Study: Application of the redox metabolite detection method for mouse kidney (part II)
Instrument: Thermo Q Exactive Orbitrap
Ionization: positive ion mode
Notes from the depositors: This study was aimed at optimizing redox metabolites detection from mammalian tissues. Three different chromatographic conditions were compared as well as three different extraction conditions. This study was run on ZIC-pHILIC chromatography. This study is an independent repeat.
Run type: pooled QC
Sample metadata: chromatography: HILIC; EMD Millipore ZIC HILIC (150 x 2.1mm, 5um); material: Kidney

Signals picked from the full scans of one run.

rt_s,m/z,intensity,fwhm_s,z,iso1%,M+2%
551,426.048,8.9e5,15,1,14,-
551,170.058,6.6e5,12,-,-,-
551,229.118,6.4e5,16,-,-,-
552,147.076,7.6e7,7,-,-,-
552,130.050,3.9e7,7,1,5,-
552,398.033,1.1e6,16,-,-,-
552,523.049,1.0e6,15,-,-,-
552,174.040,4.0e5,28,-,-,-
552,273.018,3.6e5,23,-,-,-
552,126.027,3.5e5,13,-,-,-
553,84.044,1.2e6,15,-,-,-
553,110.027,9.9e5,16,-,-,-
553,148.073,6.3e5,16,-,-,-
553,333.564,5.3e5,16,-,-,-
553,101.071,3.4e5,15,-,-,-
555,123.055,2.9e6,7,-,-,-
556,147.076,7.6e7,7,1,6,1
558,664.117,1.5e7,16,1,26,6
558,332.562,9.9e6,15,2,23,-
558,542.069,6.3e5,13,1,15,-
558,73.790,4.9e5,13,-,-,-
559,146.092,7.7e5,15,1,8,-
559,133.061,6.0e5,18,-,-,-
559,811.114,3.7e5,9,-,-,-
561,686.099,8.3e5,12,1,25,-
561,189.123,5.6e5,13,-,-,-
561,146.980,5.5e5,161,-,-,-
561,169.986,5.2e5,19,-,-,-
562,169.058,2.2e6,12,1,5,-
562,190.119,9.0e5,15,1,9,-
562,355.068,8.7e5,30,1,13,-
562,233.113,7.4e5,15,1,8,-
562,337.079,5.0e5,13,1,14,-
562,261.144,3.8e5,13,-,-,-
564,155.043,6.1e5,13,-,-,-
567,232.043,5.2e5,15,-,-,-
567,214.032,3.7e5,15,-,-,-
567,365.106,3.4e5,18,1,15,-
570,144.982,1.1e6,163,-,-,-
570,219.098,4.1e5,19,1,8,-
571,162.112,1.3e6,6,-,-,-
571,118.086,9.0e5,6,-,-,-
576,345.127,6.9e5,13,1,11,-
576,250.051,4.4e5,18,-,-,-
576,323.145,4.1e5,16,-,-,-
577,227.114,3.4e6,13,1,9,-
577,104.071,1.5e6,24,1,5,-
577,192.024,1.4e6,13,1,7,-
577,148.054,6.6e5,12,-,-,-
577,234.077,6.2e5,24,-,-,-
577,186.016,5.0e5,12,-,-,-
577,361.059,4.1e5,10,-,-,-
579,170.042,2.2e6,12,1,8,-
579,106.050,4.9e5,19,-,-,-
580,130.050,1.5e7,15,1,5,-
580,84.044,1.3e6,15,-,-,-
580,332.145,3.7e5,12,-,-,-
582,148.060,8.5e7,13,1,6,1
582,212.095,5.0e6,72,1,8,5
582,76.039,1.7e6,10,-,-,-
582,102.055,1.1e6,13,-,-,-
582,331.111,1.1e6,12,1,11,11
582,260.027,6.3e5,16,-,-,-
582,329.149,4.8e5,16,1,14,-
582,347.085,4.0e5,12,-,-,-
582,149.058,3.6e5,13,-,-,-
583,238.045,3.7e6,15,1,5,2
583,309.129,7.7e5,13,1,15,-
583,254.019,5.9e5,10,-,-,-
583,425.044,3.9e5,16,-,-,-
586,216.063,1.1e7,15,1,6,1
586,198.053,6.4e5,15,-,-,-
586,184.063,5.2e5,13,-,-,-
586,453.101,4.4e5,12,-,-,-
586,119.058,3.6e5,16,-,-,-
588,118.061,2.5e7,19,1,3,1
588,431.119,5.2e5,12,-,-,-
588,421.111,4.7e5,10,-,-,-
588,116.034,4.2e5,6,-,-,-
588,222.029,4.2e5,15,-,-,-
589,560.080,1.5e6,13,1,18,-
589,301.127,1.0e6,12,1,7,-
589,185.071,4.3e5,13,-,-,-
591,184.073,1.3e8,13,1,5,1
591,399.145,1.1e7,18,1,17,4
591,262.050,7.2e6,15,1,3,4
591,505.070,3.9e6,15,1,19,9
591,206.055,2.4e6,15,1,6,-
591,367.139,1.7e6,9,1,10,-
591,178.009,4.2e5,16,-,-,-
592,134.045,4.5e6,13,1,5,1
592,527.052,4.9e5,16,1,23,-
592,88.039,4.5e5,13,-,-,-
594,448.048,9.1e5,16,1,19,10
594,116.034,5.4e5,10,-,-,-
594,378.069,5.3e5,10,-,-,-
594,271.103,3.6e5,16,-,-,-
595,159.076,1.1e6,16,1,5,-
595,162.076,8.8e5,17,1,6,-
595,298.097,4.1e5,17,-,-,-
595,340.028,3.8e5,18,-,-,-
595,306.058,3.4e5,11,-,-,-
596,176.103,2.4e6,16,1,8,-
598,173.021,3.2e6,13,1,3,-
598,195.003,1.1e6,13,-,-,-
598,259.140,8.0e5,16,1,11,-
598,139.123,6.9e5,123,-,-,-
598,333.140,4.9e5,12,-,-,-
598,113.107,3.8e5,117,-,-,-
598,98.984,3.5e5,20,-,-,-
599,428.037,2.8e6,17,1,10,2
599,218.150,6.7e5,18,1,7,-
599,210.196,4.2e5,130,-,-,-
599,216.985,3.7e5,15,-,-,-
602,178.071,4.6e5,15,-,-,-
602,450.019,4.1e5,19,-,-,-
604,335.064,3.6e5,14,-,-,-
606,325.043,1.5e6,13,1,9,-
606,347.025,4.1e5,15,-,-,-
608,276.119,8.1e6,13,1,10,1
608,205.082,5.2e6,13,1,7,-
608,608.090,1.5e6,13,1,19,5
608,166.071,1.2e6,20,1,5,-
608,298.053,1.1e6,15,1,9,9
608,298.101,5.9e5,13,1,12,-
608,630.072,5.5e5,13,1,22,-
608,272.160,5.4e5,15,1,16,-
608,204.087,5.0e5,15,-,-,-
608,300.084,4.8e5,13,-,-,-
608,245.113,4.2e5,15,-,-,-
608,365.106,3.8e5,33,1,14,-
610,489.115,3.2e6,13,1,16,3
610,176.067,4.2e5,15,-,-,-
610,255.009,4.2e5,22,-,-,-
613,273.119,6.0e5,15,1,11,-
613,341.107,3.7e5,15,-,-,-
615,462.129,8.0e5,17,1,21,-
615,319.125,3.5e5,13,-,-,-
617,261.144,6.6e5,13,-,-,-
617,255.064,3.4e5,17,-,-,-
623,349.054,3.4e6,15,1,11,2
623,241.031,1.1e6,15,1,5,-
623,371.036,1.0e6,13,1,10,-
623,137.046,5.6e5,15,-,-,-
626,234.108,1.1e6,22,1,9,-
626,263.013,5.3e5,15,-,-,-
626,128.954,3.8e5,17,-,-,-
632,232.140,5.9e5,15,1,9,13
632,284.122,5.5e5,13,1,10,-
632,185.990,5.2e5,15,-,-,-
632,289.150,4.5e5,15,-,-,-
634,142.026,3.9e6,15,1,3,-
634,262.140,2.7e6,13,1,10,-
634,164.008,1.6e6,17,1,3,-
634,283.045,8.0e5,13,-,-,-
634,305.027,8.0e5,13,-,-,-
634,246.108,6.0e5,15,1,10,-
637,273.119,7.7e5,11,1,11,-
637,335.135,6.9e5,17,1,17,-
637,261.156,3.9e5,13,-,-,-
637,283.967,3.7e5,15,-,-,-
641,314.075,5.1e5,17,-,-,-
641,338.076,4.1e5,15,-,-,-
643,142.948,6.8e5,70,-,-,-
645,631.150,3.5e5,13,1,19,-
647,290.134,4.0e6,13,1,11,1
647,276.155,6.7e5,15,1,11,-
647,249.144,4.8e5,13,-,-,-
650,219.134,1.9e6,13,1,9,-
650,247.140,1.0e6,15,1,10,-
652,231.011,8.5e5,11,1,9,-
652,319.198,4.9e5,13,1,13,-
654,203.053,4.0e6,15,1,6,2
654,383.116,2.4e6,15,1,12,3
654,389.132,1.1e6,15,1,13,-
654,305.145,1.0e6,15,1,11,-
654,447.068,8.8e5,15,1,11,-
654,252.993,7.8e5,26,1,9,-
654,198.097,4.4e5,17,-,-,-
656,258.110,5.5e6,9,1,8,-
656,148.060,1.8e6,9,-,-,-
656,130.050,1.1e6,9,-,-,-
656,132.077,1.1e6,9,-,-,-
656,289.187,6.9e5,15,1,11,-
656,275.160,6.3e5,15,1,12,-
656,276.119,5.6e5,22,-,-,-
656,118.086,5.3e5,9,-,-,-
656,285.121,4.0e5,17,-,-,-
658,291.155,8.2e5,15,1,11,-
658,405.010,7.6e5,15,1,10,-
658,584.090,4.5e5,15,1,18,-
660,319.161,1.2e6,15,1,13,-
663,104.107,1.2e7,9,-,-,-
665,484.117,6.3e5,20,1,18,10
669,364.065,3.6e6,15,1,11,2
669,358.113,3.6e6,15,1,17,3
669,380.095,2.3e6,15,1,17,3
669,386.047,9.5e5,15,1,11,-
669,396.069,6.5e5,15,1,22,-
671,291.130,6.4e5,15,1,10,-
